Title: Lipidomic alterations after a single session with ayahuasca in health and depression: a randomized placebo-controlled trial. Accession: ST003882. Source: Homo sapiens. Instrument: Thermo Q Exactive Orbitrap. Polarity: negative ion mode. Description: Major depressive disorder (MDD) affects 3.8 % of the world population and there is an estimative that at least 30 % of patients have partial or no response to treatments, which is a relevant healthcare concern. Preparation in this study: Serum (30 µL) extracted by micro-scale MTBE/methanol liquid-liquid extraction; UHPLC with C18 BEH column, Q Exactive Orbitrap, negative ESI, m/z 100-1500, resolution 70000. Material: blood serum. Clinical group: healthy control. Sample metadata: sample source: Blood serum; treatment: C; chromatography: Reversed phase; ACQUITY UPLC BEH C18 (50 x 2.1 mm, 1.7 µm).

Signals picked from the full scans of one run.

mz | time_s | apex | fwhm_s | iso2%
137.0275 | 592 | 4.3e5 | 4 | -
173.0819 | 592 | 1.3e5 | 25 | -
157.0506 | 592 | 1.7e5 | 44 | -
686.5686 | 592 | 1.6e5 | 31 | -
474.8537 | 592 | 1.3e5 | 7 | -
509.3159 | 592 | 1.2e5 | 7 | -
317.1969 | 592 | 1.1e5 | 14 | -
545.0162 | 592 | 1.1e5 | 7 | -
301.0778 | 593 | 1.8e5 | 25 | -
375.1662 | 593 | 1.5e5 | 12 | -
378.9851 | 593 | 1.1e5 | 4 | -
490.8734 | 593 | 1.1e5 | 6 | -
359.2080 | 593 | 1.1e5 | 7 | -
112.0016 | 593 | 1.0e5 | 12 | -
603.3063 | 594 | 1.5e5 | 22 | -
361.0121 | 594 | 1.5e5 | 15 | -
171.0200 | 594 | 1.3e5 | 8 | -
291.0075 | 594 | 1.2e5 | 4 | -
169.0170 | 594 | 1.1e5 | 15 | -
315.9276 | 594 | 1.1e5 | 7 | -
255.1604 | 594 | 7.6e4 | 6 | -
229.1444 | 595 | 1.0e5 | 7 | -
465.5750 | 595 | 9.6e4 | 7 | -
178.9631 | 595 | 8.1e4 | 7 | -
407.2656 | 595 | 1.5e5 | 6 | -
619.5673 | 595 | 1.3e5 | 7 | -
467.2863 | 596 | 1.7e5 | 12 | -
558.3034 | 596 | 1.4e5 | 11 | -
141.0116 | 597 | 2.7e5 | 22 | -
681.3019 | 597 | 1.7e5 | 15 | -
158.9889 | 597 | 9.4e4 | 9 | -
394.9813 | 598 | 1.7e5 | 24 | -
278.0008 | 598 | 1.4e5 | 5 | -
125.0971 | 598 | 1.4e5 | 11 | -
711.3042 | 598 | 8.5e4 | 4 | -
371.1711 | 598 | 1.6e5 | 17 | -
248.0802 | 598 | 1.4e5 | 8 | -
271.2280 | 599 | 1.7e5 | 35 | -
428.9153 | 599 | 1.7e5 | 38 | -
331.1765 | 599 | 1.5e5 | 34 | -
200.1738 | 599 | 1.4e5 | 13 | -
287.9117 | 599 | 1.0e5 | 8 | -
664.3807 | 600 | 1.8e5 | 10 | -
327.2541 | 600 | 1.5e5 | 28 | -
255.1240 | 600 | 1.1e5 | 8 | -
653.5833 | 600 | 2.1e5 | 9 | -
637.3060 | 600 | 1.5e5 | 20 | -
379.2522 | 600 | 1.5e5 | 20 | -
341.1961 | 600 | 1.3e5 | 15 | -
465.5762 | 600 | 9.6e4 | 5 | -
224.0234 | 600 | 8.7e4 | 6 | -
465.3348 | 601 | 1.8e5 | 4 | -
779.5893 | 601 | 1.4e5 | 8 | -
269.0133 | 601 | 1.0e5 | 9 | -
216.9198 | 602 | 1.4e5 | 14 | -
209.0672 | 602 | 1.3e5 | 11 | -
429.2498 | 602 | 1.3e5 | 5 | -
227.1291 | 602 | 1.2e5 | 6 | -
403.2703 | 602 | 1.1e5 | 6 | -
270.2521 | 602 | 1.0e5 | 7 | -
116.9286 | 602 | 1.0e5 | 3 | -
313.1295 | 602 | 9.9e4 | 7 | -
268.9011 | 602 | 9.6e4 | 5 | -
672.5805 | 602 | 9.3e4 | 6 | -
126.9050 | 603 | 1.5e5 | 32 | -
411.3478 | 603 | 1.2e5 | 12 | -
549.5253 | 603 | 4.7e5 | 28 | -
229.1080 | 603 | 1.2e5 | 5 | -
431.0301 | 604 | 1.8e5 | 31 | -
407.2828 | 604 | 1.7e5 | 8 | -
453.3951 | 604 | 1.4e5 | 11 | -
659.5502 | 604 | 1.2e5 | 4 | -
298.1565 | 605 | 1.9e5 | 38 | -
259.1553 | 605 | 1.6e5 | 42 | -
280.9742 | 605 | 1.6e5 | 49 | -
137.0275 | 606 | 4.8e5 | 21 | -
403.1971 | 606 | 1.4e5 | 9 | -
141.0115 | 606 | 3.2e5 | 17 | -
228.0453 | 606 | 2.2e5 | 13 | -
300.0810 | 606 | 2.2e5 | 17 | -
563.2843 | 606 | 2.1e5 | 19 | -
301.1659 | 606 | 1.9e5 | 17 | -
879.2795 | 606 | 1.9e5 | 8 | -
509.3163 | 606 | 1.6e5 | 12 | -
387.3305 | 606 | 1.4e5 | 6 | -
693.2473 | 606 | 1.2e5 | 4 | -
229.1442 | 606 | 1.1e5 | 4 | -
318.0368 | 607 | 3.4e5 | 37 | -
828.2819 | 607 | 2.4e5 | 9 | -
257.1032 | 607 | 1.8e5 | 25 | -
681.3020 | 607 | 1.8e5 | 7 | -
363.0426 | 607 | 1.4e5 | 13 | -
375.2027 | 607 | 1.3e5 | 4 | -
380.0329 | 608 | 3.6e5 | 71 | -
227.1654 | 608 | 2.4e5 | 7 | -
401.2183 | 608 | 2.1e5 | 23 | -
769.3165 | 608 | 1.8e5 | 5 | -
490.2507 | 608 | 1.7e5 | 7 | -
217.1082 | 608 | 1.6e5 | 8 | -
243.1602 | 608 | 1.5e5 | 10 | -
